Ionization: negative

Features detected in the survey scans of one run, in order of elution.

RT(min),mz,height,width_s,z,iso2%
16.82,753.548,1.2e1,2,-,-
16.82,118.926,1.1e1,7,-,-
16.83,234.817,4.3e1,8,-,-
16.84,102.933,1.6e1,11,-,-
16.84,806.623,1.4e1,4,-,-
16.84,482.319,8.1e0,4,-,-
16.85,527.388,2.4e1,6,-,-
16.85,713.486,2.1e1,8,-,-
16.85,656.457,1.6e1,2,-,-
16.85,693.526,1.4e1,7,-,-
16.85,337.201,4.1e0,4,-,-
16.86,926.225,3.0e1,9,-,-
16.86,182.985,1.5e1,3,-,-
16.86,220.815,1.3e1,5,-,-
16.87,697.502,4.5e1,5,-,-
16.87,639.475,2.9e1,3,-,-
16.87,495.314,2.4e1,6,-,-
16.87,265.137,7.4e0,4,-,-
16.88,321.200,5.1e0,5,-,-
16.89,325.179,3.3e1,15,-,-
16.89,696.523,1.0e1,4,-,-
16.90,132.865,1.2e1,6,-,-
16.90,929.678,4.1e0,5,-,-
16.90,667.502,2.3e1,7,-,-
16.90,139.944,6.1e0,3,-,-
16.91,1120.826,9.1e0,7,-,-
16.92,197.858,9.8e0,4,-,-
16.93,693.530,1.6e1,3,-,-
16.93,132.920,1.3e1,4,-,-
16.93,264.160,1.1e1,5,-,-
16.93,789.194,8.7e0,4,-,-
16.94,737.583,1.3e1,3,-,-
16.94,235.817,1.1e1,6,-,-
16.94,917.644,9.1e0,4,-,-
16.95,406.268,4.5e1,9,-,-
16.95,903.713,4.1e0,5,-,-
16.96,101.930,4.8e1,10,-,-
16.96,699.485,1.8e1,6,-,-
16.96,645.512,1.7e1,6,-,-
16.96,763.556,1.4e1,5,-,-
16.96,339.190,1.8e1,4,-,-
16.96,1119.805,1.0e1,3,-,-
16.97,485.283,4.0e1,4,-,-
16.97,263.162,3.6e1,19,-,-
16.97,806.627,1.0e1,5,-,-
16.97,653.490,8.5e0,3,-,-
16.98,407.265,1.7e1,6,-,-
16.99,691.524,3.1e1,10,-,-
16.99,679.392,2.8e1,3,-,-
16.99,637.142,1.1e1,6,-,-
17.00,132.899,1.4e1,4,-,-
17.00,118.927,1.2e1,7,-,-
17.01,438.344,2.9e1,7,-,-
17.01,293.179,1.9e1,8,-,-
17.02,572.424,3.1e1,6,-,-
17.02,831.617,1.2e1,4,-,-
17.03,496.340,4.1e1,3,-,-
17.03,695.528,2.1e1,3,-,-
17.03,1002.232,1.5e1,5,-,-
17.03,599.372,1.0e1,5,-,-
17.05,219.824,2.3e1,4,-,-
17.05,612.407,2.1e1,5,-,-
17.05,160.842,1.7e1,4,-,-
17.05,137.888,1.3e1,6,-,-
17.05,265.151,1.0e1,4,-,-
17.05,705.475,8.1e0,6,-,-
17.06,713.173,3.4e1,6,1,-
17.06,160.917,1.1e1,5,-,-
17.06,368.972,1.1e1,5,-,-
17.07,118.898,2.6e1,11,-,-
17.07,425.092,1.2e1,5,-,-
17.07,667.501,2.4e1,13,-,-
17.07,423.319,7.8e0,5,-,-
17.08,220.819,2.4e1,10,-,-
17.08,541.419,2.3e1,8,-,-
17.08,795.536,9.1e0,6,-,-
17.08,311.158,8.3e0,5,-,-
17.09,925.211,4.2e1,14,1,-
17.09,102.934,1.7e1,6,-,-
17.09,182.993,1.5e1,7,-,-
17.09,833.622,5.1e0,5,-,-
17.10,325.183,3.8e1,12,-,-
17.10,627.429,1.8e1,5,-,-
17.11,437.331,3.7e1,5,-,-
17.11,201.855,3.4e1,15,-,-
17.11,184.864,2.1e1,8,-,-
17.11,684.504,1.6e1,4,-,-
17.12,683.478,3.2e1,3,-,-
17.12,691.533,2.4e1,9,-,-
17.12,653.466,2.0e1,3,-,-
17.12,837.455,9.1e0,5,-,-
17.12,733.456,7.3e0,6,-,-
17.12,614.430,9.1e0,5,-,-
17.12,759.475,7.6e0,4,-,-
17.13,485.287,3.6e1,3,-,-
17.13,339.200,2.0e1,4,-,-
17.13,807.629,1.5e1,5,-,-
17.13,573.186,1.5e1,4,-,-
17.13,707.469,8.1e0,6,-,-
17.13,1001.318,5.1e0,3,-,-
17.14,138.019,7.1e0,3,-,-
17.15,178.838,1.3e1,7,-,-
17.15,612.433,1.3e1,5,-,-
17.15,233.159,7.1e0,4,-,-
17.15,1064.784,4.1e0,3,-,-
17.16,114.934,1.6e1,10,-,-
17.16,703.481,6.3e0,6,-,-
17.16,119.901,5.0e0,5,-,-
17.17,220.822,2.7e1,2,-,-
17.17,638.150,6.1e0,3,-,-
17.17,507.349,6.1e0,3,-,-
17.18,709.550,2.7e1,4,-,-
17.18,683.494,2.4e1,4,-,-
17.18,264.163,1.2e1,4,-,-
17.18,463.216,7.1e0,4,-,-
17.19,218.822,5.2e1,6,-,-
17.19,713.169,3.2e1,5,-,-
17.19,599.360,2.0e1,6,-,-
17.19,120.896,1.3e1,5,-,-
17.19,916.665,8.1e0,3,-,-
17.20,637.152,1.3e1,3,-,-
17.21,118.898,3.3e1,8,-,-
17.21,236.813,2.9e1,7,-,-
17.21,926.196,1.9e1,5,-,-
17.21,654.497,1.1e1,4,-,-
17.22,201.857,3.4e1,7,-,-
17.22,263.161,2.9e1,3,-,-
17.22,197.806,2.2e1,15,-,-
17.23,195.807,1.4e1,6,-,-
17.24,925.214,3.2e1,7,-,-
17.24,114.931,1.4e1,3,-,-
17.24,486.281,1.3e1,7,-,-
17.25,713.180,2.3e1,4,-,-
17.25,150.886,2.0e1,13,-,-
17.25,789.205,9.1e0,4,-,-
17.26,692.533,1.9e1,12,-,-
17.26,182.986,1.8e1,7,-,-
17.26,698.483,1.6e1,5,-,-
17.26,737.572,1.0e1,4,-,-
17.27,325.181,3.1e1,9,-,-
17.27,769.468,1.0e1,4,-,-
17.27,918.693,7.1e0,4,-,-
17.28,1001.239,1.6e1,3,-,-
17.29,201.857,3.7e1,16,-,-
17.29,184.862,2.5e1,8,-,-
17.29,220.822,2.5e1,7,-,-
17.29,339.198,2.0e1,8,-,-
17.29,710.525,1.7e1,4,-,-
17.29,709.554,2.6e1,4,-,-
17.29,150.892,1.8e1,4,-,-
17.29,145.926,1.6e1,4,-,-
17.29,573.169,1.1e1,3,-,-
17.29,125.928,1.1e1,7,-,-
17.29,693.509,1.0e1,5,-,-
17.30,222.837,1.9e1,6,-,-
17.30,120.899,1.7e1,5,-,-
17.30,668.510,8.1e0,7,-,-
17.30,474.268,8.1e0,4,-,-
17.31,195.808,1.6e1,3,-,-
17.31,277.137,1.2e1,4,-,-
17.31,152.884,7.1e0,3,-,-
17.31,980.757,6.1e0,2,-,-
17.33,707.485,8.1e0,6,-,-
17.34,695.531,2.2e1,3,-,-
17.34,114.932,1.1e1,5,-,-
17.34,438.331,9.1e0,5,-,-
17.34,249.148,5.1e0,4,-,-
17.34,700.495,3.3e1,4,-,-
17.34,599.367,1.8e1,2,-,-
17.34,132.870,8.8e0,6,-,-
17.35,719.483,1.5e1,5,-,-
17.36,137.892,1.8e1,8,-,-
17.36,543.418,6.4e0,4,-,-
17.37,713.170,3.7e1,4,-,-
17.37,466.340,2.5e1,5,-,-
17.37,637.136,1.7e1,11,-,-
17.37,368.975,9.0e0,3,-,-
17.37,302.802,8.1e0,4,-,-
17.37,326.175,7.1e0,5,-,-
17.38,197.811,2.7e1,4,-,-
17.38,627.426,7.2e0,3,-,-
17.39,150.890,1.8e1,6,-,-
17.39,572.427,1.7e1,4,-,-
17.39,683.491,4.1e1,15,-,-
17.39,184.864,2.0e1,3,-,-
17.39,701.500,1.3e1,5,-,-
17.40,789.203,1.2e1,4,-,-
17.41,681.520,4.1e1,10,-,-
17.41,263.161,2.4e1,4,-,-
17.41,805.603,2.3e1,6,-,-
17.41,120.896,1.6e1,15,-,-
17.41,132.924,1.1e1,4,-,-
17.41,483.343,6.1e0,3,-,-
17.42,102.935,1.3e1,7,-,-
17.43,184.858,1.7e1,2,-,-
17.43,182.988,1.4e1,3,-,-
17.45,925.225,3.3e1,4,-,-
17.45,505.327,2.1e1,4,-,-
17.45,684.495,1.8e1,4,-,-
17.45,132.866,1.7e1,3,-,-
17.45,264.164,9.3e0,5,-,-
17.45,453.317,1.1e1,6,-,-
17.46,691.518,2.8e1,5,-,-
17.46,689.484,8.1e0,4,-,-
17.46,168.988,7.1e0,3,-,-
17.46,302.804,7.1e0,4,-,-
17.48,222.839,2.2e1,10,-,-
17.48,137.888,1.9e1,3,-,-
17.48,473.244,1.5e1,4,-,-
17.48,727.496,9.1e0,5,-,-
17.49,667.504,4.2e1,5,-,-
17.49,820.517,1.7e1,3,-,-
17.49,216.844,1.4e1,4,-,-
17.49,1002.270,8.1e0,4,-,-
17.50,691.528,2.6e1,4,-,-
17.51,113.923,4.1e1,4,-,-
17.51,915.644,3.0e1,9,-,-
17.51,198.865,1.4e1,7,-,-
17.51,138.892,7.1e0,8,-,-
17.52,451.330,4.7e1,3,1,-
17.52,218.823,4.6e1,14,-,-
17.52,220.825,2.6e1,7,-,-
17.52,293.173,1.3e1,5,-,-
17.52,715.460,9.1e0,4,-,-
17.52,162.835,8.1e0,6,-,-
17.52,219.818,7.7e0,4,-,-
17.53,695.531,4.8e1,4,-,-
17.54,236.818,3.1e1,5,-,-
17.54,132.898,2.7e1,6,-,-
17.54,197.806,1.5e1,5,-,-
17.54,597.476,8.4e0,3,-,-
17.55,102.931,1.9e1,4,-,-
17.56,145.926,9.1e0,4,-,-
17.56,326.172,9.1e0,5,-,-
17.56,135.895,4.7e1,15,-,-
17.56,236.814,3.9e1,5,-,-
17.56,885.663,1.8e1,7,-,-
17.56,737.558,1.7e1,4,-,-
17.56,137.889,1.5e1,5,-,-
17.57,325.178,2.2e1,7,-,-
17.57,425.097,9.1e0,7,-,-
17.58,182.986,1.6e1,5,-,-
17.58,653.493,1.5e1,5,-,-
17.61,212.836,4.4e1,5,-,-
17.61,136.863,3.4e1,4,-,-
17.61,683.483,2.4e1,5,-,-
17.61,686.508,2.1e1,5,-,-
17.61,930.648,4.1e0,4,-,-
17.61,125.899,5.1e1,6,-,-
17.61,697.500,2.4e1,5,-,-
17.62,407.263,3.3e1,6,-,-
17.62,692.515,1.5e1,5,-,-
17.62,274.886,6.2e0,5,-,-
17.62,126.933,6.2e0,6,-,-
17.63,573.166,1.6e1,4,-,-
17.63,150.891,1.5e1,5,-,-
17.63,395.245,1.0e1,4,-,-
17.63,340.196,7.1e0,4,-,-
17.64,695.533,3.0e1,7,-,-
17.64,223.026,1.3e1,3,-,-
17.64,637.141,1.1e1,5,-,-
17.64,899.640,8.1e0,5,-,-
17.65,452.328,2.2e1,5,-,-
17.66,572.416,2.7e1,9,-,-
17.66,218.826,1.7e1,4,-,-
17.67,216.847,1.8e1,4,-,-
17.67,127.895,1.0e1,10,-,-
17.67,529.418,4.3e1,4,1,-
17.67,125.896,3.4e1,2,-,-
17.68,713.164,2.3e1,7,-,-
17.68,713.486,1.3e1,4,-,-
17.68,902.659,1.0e1,7,-,-
17.68,265.147,7.1e0,5,-,-
17.69,915.671,1.9e1,6,-,-
17.69,693.526,1.3e1,5,-,-
17.70,407.264,2.3e1,8,-,-
17.70,735.469,1.5e1,3,-,-
17.70,653.494,1.3e1,3,-,-
17.70,145.922,1.1e1,8,-,-
17.70,869.619,6.1e0,4,-,-
17.71,723.563,2.3e1,4,-,-
17.71,714.157,1.2e1,4,-,-
17.72,719.462,4.3e1,4,-,-
17.72,473.253,2.5e1,3,-,-
17.72,573.173,9.1e0,3,-,-
17.74,339.196,1.7e1,4,-,-
17.74,293.172,1.5e1,8,-,-
17.75,113.923,4.4e1,3,-,-
17.75,325.188,2.0e1,3,-,-
17.75,655.492,1.7e1,5,-,-
17.76,486.278,1.5e1,4,-,-
17.76,789.208,9.1e0,4,-,-
17.78,481.320,3.2e1,3,-,-
17.78,872.655,1.3e1,2,-,-
17.79,125.900,4.4e1,5,-,-
17.87,190.832,3.9e1,4,-,-
17.88,163.842,5.1e1,7,-,-
17.88,262.767,5.1e1,3,-,-
17.89,143.863,4.1e1,5,-,-
17.89,396.690,3.4e1,4,-,-
17.89,222.829,2.4e1,4,-,-
17.90,287.790,3.9e1,5,-,-
17.90,205.835,2.5e1,5,-,-
17.90,360.717,2.4e1,3,-,-
17.90,517.650,2.0e1,3,-,-
17.90,177.846,1.9e1,3,-,-
17.91,669.546,2.0e1,3,-,-
17.92,404.721,3.0e1,5,-,-
17.93,112.984,4.3e1,2,-,-
17.93,562.657,3.1e1,4,-,-
17.93,527.670,2.9e1,3,-,-
17.94,252.825,3.3e1,6,-,-
17.94,769.557,2.7e1,4,-,-
17.94,605.650,2.5e1,6,-,-
17.94,209.832,2.4e1,5,-,-
17.94,675.594,2.0e1,3,-,-
17.94,749.554,1.9e1,6,-,-
17.94,377.779,1.7e1,2,-,-
17.94,157.930,1.4e1,4,-,-
17.94,615.681,3.6e1,4,-,-
17.94,459.742,3.1e1,4,-,-
17.94,299.814,3.0e1,5,-,-
17.94,135.901,2.9e1,10,-,-
17.94,558.672,2.7e1,4,-,-
17.94,178.864,2.5e1,3,-,-
17.94,190.872,1.8e1,3,-,-
17.94,367.765,1.0e1,4,-,-
17.95,136.871,4.1e1,7,-,-
17.95,324.761,2.7e1,4,-,-
17.95,335.797,2.2e1,5,-,-
17.95,354.766,2.2e1,3,-,-
17.95,771.562,2.0e1,7,-,-
17.95,140.865,1.4e1,3,-,-
17.96,379.777,3.9e1,6,-,-
17.96,759.554,3.6e1,8,-,-
17.96,843.509,2.0e1,5,-,-
17.97,469.770,5.4e1,9,-,-
17.97,134.869,3.2e1,6,-,-
17.97,638.631,2.9e1,4,-,-
17.97,742.564,2.9e1,5,-,-
17.97,378.779,2.4e1,5,-,-
17.97,146.890,2.3e1,5,-,-
17.97,578.677,2.0e1,6,-,-
17.97,443.750,1.8e1,3,-,-
17.97,308.851,1.6e1,5,-,-
17.97,303.858,1.5e1,5,-,-
17.98,537.710,3.5e1,11,-,-
17.98,103.920,3.3e1,13,-,-
17.98,515.688,2.6e1,6,-,-
17.98,398.747,2.4e1,3,-,-
17.99,364.797,4.1e1,4,-,-
17.99,568.699,3.5e1,5,-,-
17.99,527.682,3.3e1,3,-,-
17.99,531.684,3.0e1,7,-,-
17.99,103.916,2.7e1,3,-,-
17.99,435.714,2.7e1,6,-,-
17.99,342.823,2.6e1,7,-,-
17.99,827.517,2.1e1,3,-,-
17.99,290.803,1.9e1,4,-,-
18.00,525.700,4.4e1,13,-,-
18.00,125.872,2.5e1,3,-,-
18.00,117.934,2.2e1,9,-,-
18.00,849.533,1.7e1,3,-,-
18.00,798.555,1.7e1,3,-,-
18.00,802.567,1.2e1,3,-,-
18.00,206.969,1.1e1,2,-,-
18.00,533.694,4.1e1,5,-,-
18.00,326.825,2.4e1,5,-,-
18.00,804.543,2.2e1,3,-,-
18.00,129.880,2.0e1,5,-,-
18.00,621.624,1.5e1,3,-,-
18.00,209.832,1.2e1,4,-,-
18.01,336.855,3.9e1,4,-,-
18.01,755.579,1.7e1,7,-,-
18.01,410.752,1.6e1,3,-,-
18.01,171.874,1.4e1,4,-,-
18.02,683.626,2.6e1,6,-,-
18.02,290.794,2.5e1,5,-,-
18.02,661.613,2.2e1,4,-,-
18.03,716.616,4.5e1,4,-,-
18.03,364.791,3.7e1,15,-,-
18.03,508.709,2.4e1,11,-,-
18.03,418.786,1.2e1,4,-,-
18.03,751.573,1.0e1,7,-,-
18.04,182.895,2.0e1,5,-,-
18.04,363.794,1.7e1,9,-,-
18.04,703.619,1.4e1,4,-,-
18.05,170.867,1.6e1,4,-,-
18.05,375.781,1.4e1,4,-,-
18.05,671.628,3.5e1,10,-,-
18.05,656.653,2.3e1,4,-,-
18.05,207.830,1.9e1,3,-,-
18.05,129.883,1.7e1,5,-,-
18.05,416.786,1.6e1,4,-,-
18.05,186.875,1.6e1,5,-,-
18.06,605.651,2.3e1,5,-,-
18.06,219.874,2.3e1,6,-,-
18.06,264.866,1.6e1,3,-,-
18.06,497.727,1.4e1,4,-,-
18.06,740.541,1.1e1,5,-,-
